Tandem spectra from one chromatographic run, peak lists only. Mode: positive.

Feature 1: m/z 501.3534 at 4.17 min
> 50 %: 501.3572 | 10–50 %: 111.0911	441.2857 | ≤ 10 %: 59.0624	148.0069	223.0917	396.9012	397.0348	484.3871	484.4710

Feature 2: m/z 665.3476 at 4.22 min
> 50 %: 665.3495 | 10–50 %: 119.0858	237.1660	411.1812 | ≤ 10 %: 133.0648	235.1474	279.1215	307.1204	429.1934	441.1982	603.4173	603.4514	605.4089	605.4465

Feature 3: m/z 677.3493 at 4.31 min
> 50 %: 617.1802 | 10–50 %: 616.1823	617.4333	677.3507 | ≤ 10 %: 59.0635	184.0750	489.3347	538.3763	579.5321	615.2130	617.3931	617.4728	619.2859	636.3899

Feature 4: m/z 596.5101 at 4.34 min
> 50 %: 596.5093 | 10–50 %: 561.4879	579.4832 | ≤ 10 %: 89.0606	133.0849	177.1119	263.2360	327.2000	341.3441	385.3717	515.4797	525.4637	533.4917	543.4761

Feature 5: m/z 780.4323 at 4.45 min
> 50 %: 780.4436 | 10–50 %: 695.5095 | ≤ 10 %: 184.0726	597.4934	615.4068	617.1756	636.4405	682.5311	700.5762	718.4705	721.4750	762.5129	762.5488	763.5224

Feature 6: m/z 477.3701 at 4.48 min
> 50 %: 417.1626	477.3704 | 10–50 %: 59.0629	223.0501	271.2062	279.1150	305.0353	335.1792	361.0989	436.3082 | ≤ 10 %: 215.1443	243.1754	376.2956	435.1709

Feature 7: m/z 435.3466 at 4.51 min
> 50 %: 418.1619 | 10–50 %: 435.3457 | ≤ 10 %: 153.0553	228.9960	281.1724	295.1866	351.2598	361.0916	362.0970	365.2643	379.2801	417.1510	417.3366	417.3918

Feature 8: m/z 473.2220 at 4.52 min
> 50 %: 417.1579	473.2200 | 10–50 %: 147.0201	361.0948 | ≤ 10 %: 117.0087	147.1159	159.0201	165.0303	210.9903	215.0822	225.0691	229.0016	305.0310	387.1484

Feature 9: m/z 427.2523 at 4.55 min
> 50 %: 427.2507 | 10–50 %: 179.0004	247.0615 | ≤ 10 %: 88.1106	164.9839	180.9781	194.9986	261.0784	263.0570	329.1444	383.1892	392.3800	409.3654	410.4008

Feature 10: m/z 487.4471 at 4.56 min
> 50 %: 487.4424 | 10–50 %: 59.0627	469.3509 | ≤ 10 %: 97.0763	119.0885	133.1081	187.1398	209.0801	349.2474	367.2965	395.4328	427.2429	427.2620	431.1623

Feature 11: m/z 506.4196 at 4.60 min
> 50 %: 88.1124	377.0908	489.2144	506.4204 | 10–50 %: 321.0275	433.1540 | ≤ 10 %: 147.0233	335.1752	377.1947	386.2971	433.2401	446.3596	488.3993	489.3065

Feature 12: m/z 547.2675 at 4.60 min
> 50 %: 547.2653 | ≤ 10 %: 59.0647	74.0952	489.2416	530.3102	530.3769	530.4305

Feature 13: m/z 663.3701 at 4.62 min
> 50 %: 663.3709 | 10–50 %: 622.3179 | ≤ 10 %: 59.0603	184.0672	184.0824	185.0706	185.0800	186.0768	279.1240	509.1773	601.4125	605.3076	621.3100	621.3389

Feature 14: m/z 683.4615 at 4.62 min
> 50 %: 623.3167	683.4635 | 10–50 %: 511.1925	567.2548	622.3132 | ≤ 10 %: 59.0631	336.1818	454.1226	455.1299	509.1820	510.1885	566.2549	621.3135	624.4404

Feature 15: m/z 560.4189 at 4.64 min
> 50 %: 560.4186 | 10–50 %: 88.1134 | ≤ 10 %: 383.3211

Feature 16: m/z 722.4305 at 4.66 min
> 50 %: 621.3101	722.4233 | 10–50 %: 102.1287 | ≤ 10 %: 335.1765	433.1516	453.1224	509.1845	565.2479	720.1241

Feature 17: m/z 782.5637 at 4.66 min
> 50 %: 782.5655 | 10–50 %: 184.0729	722.2772 | ≤ 10 %: 306.2761	621.3078	643.3001	644.2964	720.2782	721.2758	723.2538	747.5073	764.5106	764.5488	780.0601

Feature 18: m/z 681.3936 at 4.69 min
> 50 %: 621.3097 | 10–50 %: 335.1778	453.1236	509.1853	565.2481 | ≤ 10 %: 215.1439	223.0526	241.1956	243.1751	271.2065	279.1154	397.0630	619.3304	622.3199

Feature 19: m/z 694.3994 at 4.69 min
> 50 %: 694.3969 | 10–50 %: 74.0976	579.5318 | ≤ 10 %: 509.1889	565.2553	621.3118	622.3146

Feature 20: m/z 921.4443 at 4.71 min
> 50 %: 643.2930	921.4415 | 10–50 %: 301.1415

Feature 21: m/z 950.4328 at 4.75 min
> 50 %: 621.3096	950.4391 | 10–50 %: 638.3372 | ≤ 10 %: 313.1481	329.1554	330.1553	330.1796	330.3386	509.1977	565.2562	638.3787	643.2878	644.3013	915.5070

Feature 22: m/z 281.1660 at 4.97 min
> 50 %: 149.0233	150.0269	151.0277 | 10–50 %: 207.0912	281.1649 | ≤ 10 %: 66.0438	93.0324	121.0282	122.0338	123.0354	198.1197	205.0820	206.0916

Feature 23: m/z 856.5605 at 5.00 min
> 50 %: 856.5579 | ≤ 10 %: 59.0612	184.0760	478.3327	693.3985	760.4971	794.7924	796.4386	796.4931	798.5850	803.5132	839.4794	839.5571	839.5980

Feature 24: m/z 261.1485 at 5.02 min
> 50 %: 98.9747	202.1137 | 10–50 %: 99.9797	140.0030	141.0013	158.9976	159.0341	160.0044	160.0331	200.0552	200.9416	244.1520	244.1961 | ≤ 10 %: 159.9954

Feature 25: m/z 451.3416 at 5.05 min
> 50 %: 59.0626	433.4142 | 10–50 %: 60.0661	102.1283	352.3479	373.9516	378.2462	419.3701	419.4077	434.3185	434.3490 | ≤ 10 %: 60.0554	150.0254	416.3753

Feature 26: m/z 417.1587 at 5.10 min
> 50 %: 417.1599 | 10–50 %: 348.2430	357.2501 | ≤ 10 %: 147.1160	162.9461	223.0461	228.9987	236.2334	271.2072	279.1178	335.1744	357.7479	361.1053	387.2654

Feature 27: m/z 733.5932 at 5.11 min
> 50 %: 675.5430 | 10–50 %: 184.0729	733.5975 | ≤ 10 %: 657.5366

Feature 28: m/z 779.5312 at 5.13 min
> 50 %: 697.5268	779.5294 | 10–50 %: 638.4560 | ≤ 10 %: 184.0734	514.4606

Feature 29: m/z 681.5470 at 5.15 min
> 50 %: 681.5531 | 10–50 %: 498.4843	621.3103	622.4791 | ≤ 10 %: 59.0616	271.2121	468.4799	474.4791	565.2427	664.4507	679.3824

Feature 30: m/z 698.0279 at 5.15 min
> 50 %: 514.4581	638.4540 | 10–50 %: 515.4619	639.4526	698.0311 | ≤ 10 %: 146.9838	474.4649	492.4851	638.1687	695.3088	696.2996

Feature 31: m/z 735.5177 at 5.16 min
> 50 %: 677.5452 | 10–50 %: 184.0708	617.1746	676.5510	697.5261	705.5132 | ≤ 10 %: 185.0759	514.4766	552.4802	638.4581	675.2178	675.2570	675.3848	676.4492

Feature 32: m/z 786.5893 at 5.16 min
> 50 %: 786.5919 | 10–50 %: 184.0744	728.5219 | ≤ 10 %: 603.4377	728.5681

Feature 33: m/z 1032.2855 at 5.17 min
> 50 %: 1032.2888 | ≤ 10 %: 695.0209	971.5064

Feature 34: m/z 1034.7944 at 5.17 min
> 50 %: 697.5325	1034.7970 | 10–50 %: 413.2684	414.2734	638.4604	644.2800	1004.9440 | ≤ 10 %: 643.2522	698.5201	1003.5731

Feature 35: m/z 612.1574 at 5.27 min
> 50 %: 281.0511	297.0804	355.0687	612.1566 | 10–50 %: 223.0677	373.0858	595.1480 | ≤ 10 %: 207.0282	207.0412	266.9976	299.0705	595.1026	595.1264	595.3275

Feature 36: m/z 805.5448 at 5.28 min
> 50 %: 723.5399	805.5464 | 10–50 %: 540.4752	664.4683 | ≤ 10 %: 184.0782	413.2639	414.2695	622.4829	725.5306

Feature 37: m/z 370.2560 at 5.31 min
> 50 %: 370.2567 | 10–50 %: 162.9453	222.0136	262.2516	361.2534 | ≤ 10 %: 81.0727	86.0975	118.9218	146.1002	166.0685	219.2111	252.1610	353.3337	353.3507

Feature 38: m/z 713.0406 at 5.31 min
> 50 %: 701.5573	702.5637	713.0416 | 10–50 %: 184.0731	540.4739	664.4709	665.4576 | ≤ 10 %: 500.4807	518.5009	541.4775	541.4986	665.4970	683.5063	702.6119

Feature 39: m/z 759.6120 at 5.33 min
> 50 %: 701.5597 | 10–50 %: 184.0735	759.6022

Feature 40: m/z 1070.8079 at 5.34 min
> 50 %: 1070.8064 | ≤ 10 %: 664.4690	679.3793	680.3932	720.5088	720.5328	720.5731	721.0875	723.5236	723.5577	724.5450	863.4890	1052.8157	1067.3987

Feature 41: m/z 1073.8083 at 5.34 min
> 50 %: 723.5403	1073.8167 | ≤ 10 %: 540.4771	584.2477	643.3311	664.4419	664.4617	724.5316

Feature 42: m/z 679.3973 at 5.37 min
> 50 %: 184.0727 | 10–50 %: 59.0630	185.0761	186.0767	621.3456

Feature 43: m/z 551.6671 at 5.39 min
> 50 %: 551.6614 | 10–50 %: 59.0627 | ≤ 10 %: 60.0687	88.1152	469.3595	533.4977

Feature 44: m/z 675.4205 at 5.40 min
> 50 %: 675.4221 | 10–50 %: 184.0721 | ≤ 10 %: 617.1907	657.5167	673.3723

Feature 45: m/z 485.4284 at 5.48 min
> 50 %: 485.4341 | 10–50 %: 59.0626 | ≤ 10 %: 256.2637	324.3328	390.3874	450.4300	465.4512	467.3639	467.4519

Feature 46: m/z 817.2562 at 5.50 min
> 50 %: 817.2577 | 10–50 %: 219.1734 | ≤ 10 %: 59.0617	179.1079	233.1884	470.2243	582.3535	632.3267	688.3871	711.5513	730.5305	758.4330	759.5644	800.5117

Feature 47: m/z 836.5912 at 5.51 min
> 50 %: 778.5349 | 10–50 %: 184.0724	836.5909 | ≤ 10 %: 165.0951	429.3647	653.4648	776.0296	776.4591	776.4970	777.4673	777.5775	778.6113

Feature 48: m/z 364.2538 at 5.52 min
> 50 %: 364.2562 | 10–50 %: 86.0732	162.9485	347.2414	355.2587 | ≤ 10 %: 123.0831	171.1388	180.9564	250.2549	347.2664

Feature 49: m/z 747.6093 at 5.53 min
> 50 %: 689.5567	747.6007 | 10–50 %: 184.0716 | ≤ 10 %: 671.5322	729.5792	729.6055	741.5645

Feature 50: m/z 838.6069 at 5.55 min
> 50 %: 780.5512 | 10–50 %: 838.5999 | ≤ 10 %: 184.0741	694.4465	753.5185

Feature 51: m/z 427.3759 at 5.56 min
> 50 %: 185.1177 | 10–50 %: 139.1094	165.0889	203.1241	297.2465	315.2483	410.4143 | ≤ 10 %: 105.0281	121.1041	149.1014	315.2662	366.3852	371.2922	409.3010

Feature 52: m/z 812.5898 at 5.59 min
> 50 %: 754.5380 | 10–50 %: 184.0728	812.5914

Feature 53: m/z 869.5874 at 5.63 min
> 50 %: 782.5588	869.5948 | 10–50 %: 86.0715 | ≤ 10 %: 184.0721	502.3319	781.5417	781.5699	809.4894	809.5094	810.4206	810.4808	811.6149	811.6586	828.4968

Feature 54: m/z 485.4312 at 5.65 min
> 50 %: 485.4294 | 10–50 %: 59.0629 | ≤ 10 %: 270.2776	360.2479	432.4344	467.3675	468.4560

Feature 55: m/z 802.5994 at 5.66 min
> 50 %: 219.1740	220.1771 | 10–50 %: 619.4687	743.4633	785.5294 | ≤ 10 %: 203.1430	204.1462	597.4889	673.4070	729.4637	799.9960

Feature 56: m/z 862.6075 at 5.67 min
> 50 %: 804.5532 | 10–50 %: 862.5973 | ≤ 10 %: 184.0733	264.2698	516.3051	520.5110	538.5257	602.5127	802.5274	844.6053

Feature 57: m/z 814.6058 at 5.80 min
> 50 %: 756.5551 | 10–50 %: 184.0729	814.6028

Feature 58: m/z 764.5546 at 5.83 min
> 50 %: 764.5560 | 10–50 %: 184.0729	706.5849	725.5545 | ≤ 10 %: 185.0765	542.4991	579.5476	623.4968	666.4770	667.4873	705.5749	705.6014	726.5574	734.5458

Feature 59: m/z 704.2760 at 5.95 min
> 50 %: 184.0732 | 10–50 %: 185.0766 | ≤ 10 %: 86.0976	125.0002	686.5657	702.3317

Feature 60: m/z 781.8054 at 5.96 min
> 50 %: 184.0735 | 10–50 %: 185.0760 | ≤ 10 %: 125.0005	598.4869	722.4719	779.0645

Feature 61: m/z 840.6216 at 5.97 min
> 50 %: 782.5698 | 10–50 %: 184.0734	840.6210

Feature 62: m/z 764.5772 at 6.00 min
> 50 %: 623.5035	706.5406 | 10–50 %: 184.0731 | ≤ 10 %: 337.2762	568.5045	579.5342	692.4902	751.5688

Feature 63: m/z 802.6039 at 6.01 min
> 50 %: 744.5517 | 10–50 %: 184.0729	619.4681	743.4636 | ≤ 10 %: 219.1752	220.1780	597.4887

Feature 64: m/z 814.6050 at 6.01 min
> 50 %: 756.5553	814.5947 | 10–50 %: 184.0737 | ≤ 10 %: 629.5581	673.5145	729.6071

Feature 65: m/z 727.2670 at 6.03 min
> 50 %: 668.4977 | 10–50 %: 544.5052 | ≤ 10 %: 146.9801	184.0733	522.5121	586.4927	667.4811

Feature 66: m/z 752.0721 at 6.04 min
> 50 %: 568.5077	692.4991	693.5013 | 10–50 %: 569.5103 | ≤ 10 %: 146.9816	184.0738	450.2934	750.1530

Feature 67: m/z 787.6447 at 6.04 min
> 50 %: 729.5897 | 10–50 %: 184.0732 | ≤ 10 %: 185.0733	727.5701	728.4596

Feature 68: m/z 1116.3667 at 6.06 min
> 50 %: 732.5561	733.5645 | 10–50 %: 732.5782	734.5507	752.5408	806.5688 | ≤ 10 %: 184.0714	732.5198	733.5249	734.6004

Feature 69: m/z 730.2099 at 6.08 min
> 50 %: 184.0730 | ≤ 10 %: 86.0973	124.9995	185.0758	712.5861	727.5771

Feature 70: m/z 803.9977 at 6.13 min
> 50 %: 184.0724	782.5717	783.5755 | 10–50 %: 621.4839	745.4753	784.5767 | ≤ 10 %: 185.0758	758.5718	785.6216

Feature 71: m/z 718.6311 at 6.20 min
> 50 %: 184.0731 | 10–50 %: 185.0761 | ≤ 10 %: 86.0977	124.9993	700.5818	716.3016

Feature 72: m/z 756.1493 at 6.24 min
> 50 %: 184.0735 | ≤ 10 %: 125.0041	185.0699	185.0811

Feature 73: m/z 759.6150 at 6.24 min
> 50 %: 184.0725 | 10–50 %: 125.0000	185.0747	757.1515 | ≤ 10 %: 86.0978	166.0626	184.8566	184.9610	496.3384	497.3427	503.3286	576.5078

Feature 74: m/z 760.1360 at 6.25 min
> 50 %: 184.0728 | 10–50 %: 185.0760 | ≤ 10 %: 86.0978	125.0002	166.0627	186.0777	497.3438	757.1469	758.1532

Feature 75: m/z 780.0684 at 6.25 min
> 50 %: 184.0726	721.4767	758.5733	759.5720 | 10–50 %: 575.4991	597.4849	760.5770 | ≤ 10 %: 146.9819	185.0785	759.6334	780.0634

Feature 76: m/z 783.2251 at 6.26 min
> 50 %: 184.0729 | 10–50 %: 185.0757 | ≤ 10 %: 86.0977	124.9999	781.0693

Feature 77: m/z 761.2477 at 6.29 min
> 50 %: 184.0735 | 10–50 %: 185.0763	186.0775 | ≤ 10 %: 124.9997	187.0808	759.1462

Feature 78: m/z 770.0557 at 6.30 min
> 50 %: 580.5370	758.5664	759.5696 | 10–50 %: 184.0731	579.5325	581.5414	721.4749	770.0566 | ≤ 10 %: 575.5042	597.4846	598.4854	722.4772	752.5588	753.5729

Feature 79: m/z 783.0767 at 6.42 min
> 50 %: 184.0733 | ≤ 10 %: 86.0984	124.9997	185.0768	758.5662	759.5734	780.5464	781.0708	781.5507	783.0679

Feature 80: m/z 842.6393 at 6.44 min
> 50 %: 784.5849 | 10–50 %: 184.0732	842.6373

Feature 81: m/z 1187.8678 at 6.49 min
> 50 %: 784.5851	806.5662	1187.8616 | 10–50 %: 785.5900	807.5696 | ≤ 10 %: 184.0762	623.5015	747.4945	758.5790	772.5982	773.6001	808.5846	808.6089	809.5970

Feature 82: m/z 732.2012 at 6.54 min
> 50 %: 184.0732 | 10–50 %: 185.0760 | ≤ 10 %: 86.0976	124.9997	713.5959	714.6005

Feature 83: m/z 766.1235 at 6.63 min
> 50 %: 625.5165 | 10–50 %: 184.0724 | ≤ 10 %: 341.3028	480.3400	526.3330	580.5421	581.5416	707.4897	707.5248	760.5917

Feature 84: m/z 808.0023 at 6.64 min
> 50 %: 184.0723 | ≤ 10 %: 124.9989	185.0820	623.5089	624.4990	649.5035	748.4729	748.5157	762.5804	773.4817	782.5602	783.5654	785.5794	806.0204

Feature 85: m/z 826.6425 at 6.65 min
> 50 %: 768.5861	826.6397 | 10–50 %: 184.0732 | ≤ 10 %: 646.6159	766.6030	808.6700	823.9997

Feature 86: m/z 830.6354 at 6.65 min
> 50 %: 772.5812 | 10–50 %: 184.0732	647.5178	771.4860 | ≤ 10 %: 185.0778	185.0857	467.3660	479.3254	483.3770	647.4900	743.5787	760.5563	771.5790	795.5043

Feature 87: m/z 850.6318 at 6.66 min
> 50 %: 792.5894	850.6260 | 10–50 %: 184.0739	763.5883 | ≤ 10 %: 186.0738	419.3773	559.3976	761.6070	762.5843	763.6333	782.5343	790.0421	791.5141

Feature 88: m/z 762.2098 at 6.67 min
> 50 %: 184.0728 | 10–50 %: 185.0758 | ≤ 10 %: 86.0975	125.0000	186.0772	497.3435	759.1611	760.1539

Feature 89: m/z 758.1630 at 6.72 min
> 50 %: 184.0733 | ≤ 10 %: 125.0004	185.0763	740.6159

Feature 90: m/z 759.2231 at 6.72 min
> 50 %: 184.0730 | 10–50 %: 185.0762 | ≤ 10 %: 124.9991	186.0770

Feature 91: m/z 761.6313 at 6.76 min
> 50 %: 184.0726 | 10–50 %: 185.0752	759.1611 | ≤ 10 %: 86.0976	125.0002	496.3387	497.3431	578.5189

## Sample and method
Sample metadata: method: reversed-phase LC-MS positive mode QTOF; run type: pooled QC
Dataset: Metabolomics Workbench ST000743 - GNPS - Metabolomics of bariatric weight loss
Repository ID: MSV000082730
